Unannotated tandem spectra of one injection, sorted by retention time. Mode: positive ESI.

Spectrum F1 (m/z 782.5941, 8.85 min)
415.2768 ... 66
695.5247 ... 1000
696.5283 ... 480
697.5321 ... 131
708.5549 ... 125
709.5603 ... 74
761.6185 ... 47
782.5933 ... 583

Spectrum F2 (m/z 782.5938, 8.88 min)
415.2758 ... 74
695.5232 ... 1000
696.5265 ... 459
697.5305 ... 134
708.5551 ... 154
709.5572 ... 69
782.5925 ... 689

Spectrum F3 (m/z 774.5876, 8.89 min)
236.1344 ... 41
496.3597 ... 41
498.3747 ... 84
514.3732 ... 41
671.5233 ... 154
672.5248 ... 60
685.5038 ... 422
686.5079 ... 164
687.5175 ... 1000
688.5204 ... 429
689.5263 ... 131
715.5131 ... 101
716.5112 ... 46
758.5915 ... 70
759.5995 ... 41
760.6118 ... 149
772.5712 ... 155
774.5887 ... 617

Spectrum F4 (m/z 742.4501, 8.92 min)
124.9127 ... 133
142.9244 ... 116
461.1991 ... 1000
462.2018 ... 243
655.4902 ... 69
739.6218 ... 89
740.5458 ... 101
742.4498 ... 916

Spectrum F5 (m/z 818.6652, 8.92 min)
480.3631 ... 52
498.3760 ... 211
499.3807 ... 55
758.5919 ... 72
760.6112 ... 1000
761.6159 ... 492
762.6223 ... 174

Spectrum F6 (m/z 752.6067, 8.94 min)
236.1342 ... 112
456.3629 ... 42
474.3751 ... 309
475.3797 ... 100
496.3606 ... 97
599.5048 ... 47
667.4936 ... 59
669.5074 ... 97
734.5955 ... 1000
735.5991 ... 526
736.6034 ... 143
750.5911 ... 264
752.6067 ... 165

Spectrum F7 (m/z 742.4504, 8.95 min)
124.9127 ... 161
142.9255 ... 120
236.1322 ... 45
461.1994 ... 1000
462.2041 ... 224
484.3632 ... 46
498.3770 ... 49
655.4905 ... 82
738.6128 ... 44
739.6210 ... 99
740.5456 ... 105
742.4514 ... 961

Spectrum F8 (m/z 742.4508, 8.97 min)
124.9129 ... 158
142.9250 ... 124
461.1997 ... 1000
462.2029 ... 189
484.3581 ... 81
498.3770 ... 44
655.4910 ... 75
739.6199 ... 101
740.5449 ... 130
742.4500 ... 938

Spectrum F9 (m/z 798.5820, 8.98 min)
236.1342 ... 49
319.2169 ... 55
417.2919 ... 47
461.1980 ... 65
474.3702 ... 45
697.5411 ... 98
711.5163 ... 1000
712.5167 ... 470
713.5312 ... 812
714.5344 ... 342
715.5452 ... 61
724.5543 ... 73
725.5640 ... 65
736.6085 ... 81
737.6136 ... 211
738.6172 ... 72
739.5103 ... 140
740.5151 ... 48
741.5284 ... 67
742.5396 ... 41
763.4293 ... 521
764.4342 ... 181
765.4424 ... 44
778.6183 ... 62
796.6310 ... 49
798.5807 ... 580

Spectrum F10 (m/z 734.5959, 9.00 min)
144.0800 ... 30
162.0916 ... 18
236.1342 ... 222
237.1383 ... 24
452.3356 ... 23
454.3484 ... 43
456.3621 ... 36
470.3436 ... 168
471.3486 ... 43
472.3590 ... 310
473.3636 ... 104
474.3747 ... 286
475.3775 ... 76
480.3643 ... 100
481.3698 ... 28
498.3759 ... 303
499.3795 ... 84
500.3849 ... 19
644.4949 ... 52
731.5670 ... 43
732.5787 ... 433
734.5947 ... 1000

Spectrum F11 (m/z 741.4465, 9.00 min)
124.9130 ... 58
142.9254 ... 48
236.1328 ... 42
461.1993 ... 440
462.2028 ... 96
474.3763 ... 46
475.3777 ... 55
476.3785 ... 22
484.3596 ... 21
498.3721 ... 29
500.3868 ... 18
655.4927 ... 54
656.5008 ... 20
737.6154 ... 72
738.6196 ... 193
739.6163 ... 50
741.4456 ... 1000

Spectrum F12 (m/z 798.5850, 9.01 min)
415.2806 ... 45
417.2969 ... 50
461.1988 ... 57
697.5393 ... 70
711.5150 ... 1000
712.5189 ... 492
713.5339 ... 696
714.5352 ... 280
715.5448 ... 95
724.5503 ... 69
736.6099 ... 108
737.6122 ... 217
738.6195 ... 48
739.5106 ... 91
740.5264 ... 57
741.5293 ... 115
763.4287 ... 425
764.4347 ... 207
778.6285 ... 49
796.6254 ... 45
798.5864 ... 555

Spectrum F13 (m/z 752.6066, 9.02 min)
236.1338 ... 124
456.3642 ... 53
474.3751 ... 387
475.3784 ... 108
496.3592 ... 115
599.5032 ... 42
667.4932 ... 59
669.5086 ... 112
734.5958 ... 1000
735.5986 ... 547
736.6039 ... 162
750.5920 ... 341
752.6046 ... 244

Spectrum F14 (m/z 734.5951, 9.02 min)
144.0786 ... 32
236.1345 ... 234
237.1373 ... 33
452.3312 ... 22
454.3469 ... 38
456.3647 ... 32
470.3434 ... 154
471.3478 ... 53
472.3598 ... 322
473.3630 ... 94
474.3741 ... 230
475.3796 ... 57
480.3643 ... 83
481.3673 ... 19
498.3748 ... 296
499.3789 ... 82
644.4960 ... 53
645.4990 ... 17
731.5645 ... 39
732.5797 ... 402
734.5946 ... 1000

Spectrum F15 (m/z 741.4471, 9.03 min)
124.9126 ... 58
142.9253 ... 53
236.1355 ... 35
461.2002 ... 372
462.2043 ... 96
474.3751 ... 38
475.3787 ... 48
476.3817 ... 29
484.3609 ... 25
498.3767 ... 26
499.3770 ... 18
655.4908 ... 49
656.5036 ... 23
720.5831 ... 19
721.5795 ... 16
737.6160 ... 77
738.6187 ... 220
739.6202 ... 58
741.4471 ... 1000

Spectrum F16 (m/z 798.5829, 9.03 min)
417.2950 ... 52
461.2008 ... 87
475.3775 ... 40
502.4114 ... 52
697.5391 ... 83
711.5164 ... 1000
712.5198 ... 433
713.5336 ... 600
714.5374 ... 252
715.5456 ... 91
724.5469 ... 57
735.5970 ... 47
736.6085 ... 100
737.6160 ... 117
738.6194 ... 44
739.5187 ... 84
740.5170 ... 54
741.5269 ... 71
763.4306 ... 335
764.4334 ... 126
765.4363 ... 40
778.6188 ... 40
796.6299 ... 58
798.5833 ... 568

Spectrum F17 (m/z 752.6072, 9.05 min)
236.1334 ... 111
456.3634 ... 58
474.3751 ... 343
475.3792 ... 109
496.3587 ... 101
599.5029 ... 48
667.4933 ... 51
669.5074 ... 109
734.5948 ... 1000
735.5984 ... 525
736.6049 ... 157
750.5912 ... 370
752.6059 ... 247

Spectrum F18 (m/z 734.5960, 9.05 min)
144.0796 ... 27
236.1342 ... 205
237.1362 ... 25
452.3315 ... 19
454.3484 ... 41
456.3622 ... 39
470.3436 ... 160
471.3479 ... 41
472.3592 ... 314
473.3628 ... 90
474.3745 ... 209
475.3771 ... 61
480.3661 ... 82
481.3668 ... 26
498.3764 ... 265
499.3781 ... 88
644.4950 ... 54
731.5623 ... 40
732.5793 ... 377
734.5957 ... 1000

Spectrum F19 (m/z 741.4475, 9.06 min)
124.9126 ... 53
142.9253 ... 77
236.1335 ... 60
237.1370 ... 22
461.2002 ... 406
462.2023 ... 106
474.3752 ... 43
475.3766 ... 61
476.3825 ... 30
484.3606 ... 51
498.3779 ... 31
499.3794 ... 25
655.4913 ... 57
656.5013 ... 24
720.5753 ... 21
737.6154 ... 101
738.6198 ... 256
739.6239 ... 65
741.4474 ... 1000

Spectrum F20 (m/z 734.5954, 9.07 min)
144.0790 ... 26
162.0918 ... 18
236.1341 ... 200
237.1374 ... 21
452.3322 ... 20
454.3466 ... 47
456.3631 ... 22
470.3436 ... 154
471.3463 ... 39
472.3596 ... 320
473.3630 ... 89
474.3744 ... 197
475.3786 ... 52
480.3639 ... 78
481.3690 ... 25
498.3754 ... 270
499.3799 ... 79
644.4946 ... 48
731.5664 ... 34
732.5787 ... 376
734.5944 ... 1000

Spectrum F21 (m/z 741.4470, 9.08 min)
124.9131 ... 52
142.9240 ... 38
236.1335 ... 50
237.1385 ... 24
461.1997 ... 411
462.2046 ... 90
474.3734 ... 55
475.3792 ... 70
476.3796 ... 40
484.3591 ... 60
498.3756 ... 46
499.3794 ... 26
500.3835 ... 25
655.4935 ... 70
656.4968 ... 34
720.5813 ... 26
721.5961 ... 18
737.6154 ... 98
738.6188 ... 260
739.6230 ... 81
741.4466 ... 1000

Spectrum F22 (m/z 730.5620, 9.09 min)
144.0791 ... 90
162.0909 ... 40
208.1006 ... 45
236.1341 ... 577
237.1384 ... 43
452.3314 ... 74
454.3477 ... 124
470.3437 ... 694
471.3476 ... 180
472.3600 ... 1000
473.3632 ... 185
474.3743 ... 95
480.3644 ... 212
481.3669 ... 44
498.3753 ... 770
499.3784 ... 173
643.4907 ... 669
644.4948 ... 235
645.5031 ... 60
656.5195 ... 72
657.5274 ... 44
686.4417 ... 47
730.5602 ... 334

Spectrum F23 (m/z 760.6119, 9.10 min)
236.1341 ... 130
480.3647 ... 102
481.3679 ... 28
498.3761 ... 519
499.3792 ... 159
500.3845 ... 33
599.5029 ... 25
670.5101 ... 23
671.5224 ... 33
758.5943 ... 49
760.6115 ... 1000

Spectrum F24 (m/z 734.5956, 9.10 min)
144.0794 ... 31
162.0915 ... 21
236.1339 ... 196
237.1386 ... 17
452.3353 ... 18
454.3483 ... 48
455.3503 ... 18
456.3635 ... 26
470.3441 ... 143
471.3453 ... 44
472.3593 ... 328
473.3635 ... 90
474.3748 ... 188
475.3798 ... 44
480.3649 ... 70
481.3718 ... 21
498.3754 ... 259
499.3797 ... 80
500.3813 ... 14
644.4957 ... 49
731.5645 ... 31
732.5786 ... 341
734.5945 ... 1000

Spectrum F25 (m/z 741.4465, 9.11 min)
124.9121 ... 50
142.9250 ... 49
236.1340 ... 80
460.2960 ... 20
460.3625 ... 15
461.1992 ... 368
462.2030 ... 76
463.2050 ... 18
474.3725 ... 59
475.3783 ... 98
476.3821 ... 36
484.3601 ... 55
498.3773 ... 51
499.3807 ... 32
500.3841 ... 23
655.4926 ... 77
656.4943 ... 37
695.5219 ... 15
720.5791 ... 27
721.5884 ... 18
737.6151 ... 106
738.6180 ... 316
739.6216 ... 77
741.4471 ... 1000

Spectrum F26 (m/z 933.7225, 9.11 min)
81.0382 ... 6
149.1129 ... 8
236.1334 ... 7
243.1956 ... 9
319.2124 ... 33
338.2672 ... 7
498.3823 ... 10
596.4764 ... 9
597.4867 ... 11
598.4957 ... 7
637.4816 ... 128
638.4848 ... 43
639.4836 ... 10
653.4736 ... 33
654.4800 ... 11
734.5874 ... 7
741.4480 ... 44
742.4425 ... 17
760.6082 ... 13
761.6131 ... 7
763.4227 ... 8
782.5861 ... 8
783.6053 ... 8
876.7209 ... 14
877.7286 ... 14
930.7704 ... 7
931.7092 ... 22
933.7214 ... 1000

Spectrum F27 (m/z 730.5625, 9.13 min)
144.0789 ... 80
162.0922 ... 56
208.1004 ... 53
236.1335 ... 546
237.1366 ... 50
378.2931 ... 44
452.3325 ... 59
454.3478 ... 152
470.3433 ... 577
471.3481 ... 149
472.3600 ... 1000
473.3615 ... 191
474.3725 ... 97
480.3658 ... 188
498.3767 ... 702
499.3798 ... 136
643.4921 ... 632
644.4948 ... 261
645.4991 ... 52
656.5237 ... 122
657.5240 ... 46
730.5620 ... 411

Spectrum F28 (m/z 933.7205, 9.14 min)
236.1335 ... 20
319.2168 ... 76
335.2116 ... 10
337.2639 ... 12
498.3738 ... 23
499.3875 ... 10
596.4796 ... 8
597.4891 ... 14
637.4819 ... 126
638.4789 ... 45
639.4893 ... 9
653.4739 ... 35
654.4707 ... 12
734.5889 ... 11
741.4417 ... 55
742.4492 ... 34
758.6193 ... 9
760.6105 ... 20
763.4281 ... 17
782.5992 ... 12
783.3913 ... 9
783.6022 ... 12
876.7220 ... 29
877.7391 ... 21
930.7208 ... 10
931.5143 ... 10
931.7307 ... 32
933.7212 ... 1000

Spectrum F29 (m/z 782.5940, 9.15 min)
415.2754 ... 69
695.5232 ... 1000
696.5270 ... 477
697.5311 ... 133
708.5566 ... 137
709.5612 ... 73
761.6153 ... 75
762.6240 ... 58
779.6235 ... 54
782.5932 ... 627

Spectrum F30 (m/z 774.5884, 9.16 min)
236.1352 ... 104
365.0984 ... 43
496.3613 ... 111
498.3752 ... 185
500.3882 ... 46
514.3682 ... 82
671.5219 ... 137
672.5276 ... 55
685.5030 ... 677
686.5070 ... 273
687.5177 ... 1000
688.5209 ... 452
689.5260 ... 134
715.5162 ... 97
716.5151 ... 57
758.5945 ... 128
759.5974 ... 60
760.6121 ... 273
761.6160 ... 88
772.5714 ... 236
774.5889 ... 562

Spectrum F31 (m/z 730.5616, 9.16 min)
144.0785 ... 73
162.0910 ... 42
172.0763 ... 48
208.1009 ... 57
236.1343 ... 454
452.3318 ... 60
454.3489 ... 138
470.3436 ... 505
471.3466 ... 117
472.3592 ... 1000
473.3622 ... 177
474.3733 ... 93
480.3653 ... 161
498.3759 ... 632
499.3784 ... 129
643.4916 ... 612
644.4943 ... 296
645.4978 ... 53
656.5238 ... 103
730.5623 ... 362

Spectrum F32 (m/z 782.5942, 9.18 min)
184.0539 ... 41
415.2759 ... 72
695.5237 ... 1000
696.5274 ... 487
697.5301 ... 125
708.5554 ... 151
709.5584 ... 69
762.6256 ... 50
779.6237 ... 43
782.5933 ... 641

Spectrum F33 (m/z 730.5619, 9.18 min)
116.0448 ... 43
144.0797 ... 65
162.0916 ... 48
208.1011 ... 73
236.1339 ... 445
237.1386 ... 51
452.3326 ... 63
454.3483 ... 147
470.3432 ... 506
471.3454 ... 132
472.3592 ... 1000
473.3624 ... 196
474.3737 ... 77
480.3652 ... 183
481.3679 ... 43
498.3763 ... 585
499.3794 ... 129
643.4921 ... 551
644.4954 ... 273
645.4980 ... 69
656.5250 ... 89
657.5239 ... 51
730.5604 ... 363

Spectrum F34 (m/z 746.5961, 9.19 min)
144.0791 ... 34
236.1341 ... 147
456.3685 ... 22
461.1985 ... 21
462.2030 ... 33
463.2072 ... 28
466.3490 ... 57
467.3484 ... 24
474.3751 ... 118
480.3675 ... 39
484.3596 ... 369
485.3607 ... 104
490.3697 ... 25
498.3784 ... 184
499.3787 ... 42
512.3542 ... 21
603.5341 ... 60
604.5381 ... 34
655.4939 ... 27
656.4965 ... 62
657.5034 ... 64
658.5052 ... 27
734.5936 ... 100
743.4528 ... 153
743.5619 ... 49
744.4543 ... 37
744.5776 ... 120
746.5967 ... 1000

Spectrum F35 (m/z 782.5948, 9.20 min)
184.0537 ... 70
415.2767 ... 78
695.5244 ... 1000
696.5282 ... 516
697.5320 ... 132
708.5566 ... 159
709.5594 ... 72
782.5938 ... 634

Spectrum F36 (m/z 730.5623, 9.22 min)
116.0449 ... 57
144.0786 ... 62
162.0911 ... 40
172.0762 ... 62
208.1007 ... 100
236.1345 ... 376
378.2926 ... 45
454.3479 ... 161
470.3440 ... 332
471.3482 ... 83
472.3595 ... 1000
473.3624 ... 212
474.3737 ... 74
480.3657 ... 144
498.3766 ... 529
499.3777 ... 115
643.4922 ... 540
644.4967 ... 295
645.5013 ... 55
656.5231 ... 90
730.5610 ... 333

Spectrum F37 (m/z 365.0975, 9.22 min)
90.9463 ... 34
162.0288 ... 19
203.0357 ... 303
204.0358 ... 25
226.9392 ... 21
294.1199 ... 19
324.3528 ... 20
363.1489 ... 44
365.0971 ... 1000

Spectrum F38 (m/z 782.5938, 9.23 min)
184.0539 ... 87
207.9810 ... 47
415.2753 ... 64
695.5237 ... 1000
696.5275 ... 466
697.5309 ... 116
708.5560 ... 145
709.5583 ... 74
782.5930 ... 627

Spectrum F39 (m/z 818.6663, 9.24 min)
498.3757 ... 177
499.3795 ... 59
760.6113 ... 1000
761.6153 ... 524
762.6191 ... 155

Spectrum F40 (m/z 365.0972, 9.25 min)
90.9479 ... 204
158.9422 ... 84
173.0734 ... 34
184.8709 ... 77
203.0339 ... 344
226.9352 ... 74
363.1640 ... 41
365.0973 ... 1000

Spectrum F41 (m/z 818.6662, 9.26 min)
480.3638 ... 44
498.3754 ... 193
499.3795 ... 64
760.6120 ... 1000
761.6149 ... 502
762.6182 ... 149

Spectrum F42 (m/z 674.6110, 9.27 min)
84.0517 ... 25
112.0860 ... 59
232.1905 ... 302
233.1945 ... 54
287.2361 ... 47
289.2512 ... 32
301.2523 ... 328
302.2558 ... 80
313.2548 ... 31
327.2698 ... 47
329.2852 ... 535
330.2896 ... 146
331.2911 ... 22
384.3299 ... 52
575.5011 ... 25
601.5199 ... 42
672.5947 ... 123
674.6107 ... 1000

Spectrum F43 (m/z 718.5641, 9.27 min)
109.0746 ... 52
120.9405 ... 187
130.0625 ... 48
148.0741 ... 60
158.0594 ... 238
176.0718 ... 80
194.0835 ... 347
263.2233 ... 142
318.2683 ... 58
337.2644 ... 92
364.2761 ... 619
365.2792 ... 201
438.3177 ... 81
439.2155 ... 69
456.3274 ... 514
457.2257 ... 60
457.3308 ... 148
458.3426 ... 61
460.3593 ... 123
574.4884 ... 70
575.5001 ... 69
599.5031 ... 734
600.5067 ... 365
601.5092 ... 84
621.4850 ... 1000
622.4874 ... 409
623.4926 ... 98
718.5643 ... 244

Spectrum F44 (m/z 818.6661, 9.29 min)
480.3636 ... 42
498.3762 ... 215
499.3811 ... 65
760.6119 ... 1000
761.6147 ... 583
762.6208 ... 136

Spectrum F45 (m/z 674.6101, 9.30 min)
84.0505 ... 26
112.0861 ... 86
232.1903 ... 339
233.1936 ... 68
287.2363 ... 66
289.2538 ... 35
301.2533 ... 419
302.2566 ... 86
313.2542 ... 40
327.2705 ... 63
329.2852 ... 604
330.2886 ... 168
331.2924 ... 25
384.3300 ... 59
385.3342 ... 25
575.5056 ... 25
601.5189 ... 44
672.5967 ... 112
674.6099 ... 1000

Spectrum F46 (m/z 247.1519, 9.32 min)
83.0310 ... 47
107.0340 ... 96
124.0620 ... 1000
125.0602 ... 45
148.0645 ... 247
165.0939 ... 116

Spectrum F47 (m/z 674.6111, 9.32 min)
112.0862 ... 58
232.1902 ... 391
233.1936 ... 51
287.2375 ... 50
289.2504 ... 61
301.2529 ... 349
302.2562 ... 87
313.2536 ... 30
327.2682 ... 61
329.2856 ... 545
330.2901 ... 127
331.2965 ... 27
384.3283 ... 80
575.5051 ... 43
601.5268 ... 38
672.5962 ... 126
674.6113 ... 1000

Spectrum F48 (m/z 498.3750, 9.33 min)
144.0797 ... 49
236.1340 ... 1000
237.1369 ... 125
408.4139 ... 741
409.4177 ... 219
479.4895 ... 225
480.3644 ... 120
480.4916 ... 94
481.3672 ... 53
496.5164 ... 226
498.3756 ... 693

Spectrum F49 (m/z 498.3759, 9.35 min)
144.0803 ... 45
236.1346 ... 1000
237.1380 ... 106
408.4141 ... 911
409.4171 ... 277
425.4398 ... 46
479.4895 ... 347
480.3634 ... 138
480.4955 ... 103
481.3672 ... 51
496.5166 ... 306
498.3760 ... 792

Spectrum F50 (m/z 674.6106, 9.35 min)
84.0494 ... 27
110.0701 ... 33
112.0866 ... 90
232.1898 ... 276
233.1972 ... 43
287.2356 ... 89
289.2537 ... 57
301.2517 ... 459
302.2575 ... 92
303.2633 ... 33
313.2539 ... 60
315.2673 ... 20
327.2698 ... 60
329.2863 ... 468
330.2904 ... 109
384.3271 ... 59
573.4738 ... 22
575.4995 ... 68
576.5001 ... 20
601.5289 ... 34
672.5948 ... 142
674.6089 ... 1000

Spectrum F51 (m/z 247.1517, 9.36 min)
72.0488 ... 41
75.9170 ... 41
83.0326 ... 52
107.0330 ... 87
112.0872 ... 68
116.9462 ... 120
117.9334 ... 44
118.9459 ... 88
120.9445 ... 67
124.0619 ... 1000
125.0655 ... 80
134.9518 ... 84
135.9480 ... 263
136.9610 ... 84
137.9490 ... 52
138.9577 ... 47
145.9465 ... 93
146.9608 ... 41
148.0643 ... 291
163.9470 ... 53
164.9396 ... 40
165.0931 ... 65
173.9031 ... 52
230.8715 ... 44

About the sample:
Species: Cortinarius collinitus
Mass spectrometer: impact HD
Run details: material: mushroom fruiting body tissue; setting: wild collected, mushroom festival, rural; extract: methanol
Project: Mount Pisgah Mushrooms 2019 Samples
Keywords: Mushrooms, Mount Pisgah
